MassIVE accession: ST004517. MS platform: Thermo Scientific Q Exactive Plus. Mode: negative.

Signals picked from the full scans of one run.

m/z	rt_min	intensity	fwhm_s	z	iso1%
373.1728	2.63	5.2e5	8	1	16
406.1619	2.63	2.1e5	7	-	-
277.0597	2.63	1.4e5	8	1	10
164.0789	2.63	1.1e5	7	-	-
88.9881	2.64	9.2e5	44	-	-
310.0022	2.64	3.1e5	23	-	-
173.0820	2.64	2.1e5	9	1	10
175.0612	2.65	1.9e5	8	1	8
112.9856	2.66	5.5e5	86	-	-
318.0099	2.67	1.9e5	19	-	-
429.0753	2.68	3.2e5	12	1	22
146.9660	2.68	2.1e5	32	-	-
437.0832	2.69	1.2e5	10	1	31
147.0452	2.69	4.8e5	9	1	9
232.0592	2.69	4.4e5	14	1	11
218.0129	2.69	1.3e5	6	-	-
280.1150	2.71	1.2e5	7	1	9
246.9919	2.75	1.1e5	7	-	-
217.1194	2.76	1.2e6	9	1	10
306.0766	2.77	4.6e5	9	1	10
145.0507	2.77	2.0e5	10	1	6
481.1577	2.78	3.0e5	10	1	22
424.1364	2.83	1.2e5	10	1	22
374.1570	2.84	2.2e5	15	1	17
406.1291	2.88	1.2e5	9	1	15
88.9881	2.92	7.5e5	17	-	-
235.9265	2.93	2.2e5	256	-	-
146.9387	2.94	1.9e5	98	-	-
307.1261	2.94	1.4e5	10	1	12
198.9366	2.94	4.5e5	171	-	-
258.1461	2.97	6.3e5	8	1	11
202.0723	2.99	1.5e5	10	-	-
1066.9138	3.01	1.1e5	8	2	86
346.1621	3.03	2.3e5	10	1	16
131.0350	3.10	4.0e5	8	1	5
504.1951	3.12	1.2e5	10	1	20
247.1124	3.15	1.6e5	9	-	-
309.1094	3.15	1.2e5	9	1	14
96.9696	3.16	2.4e5	140	-	-
332.1829	3.17	1.2e5	8	1	15
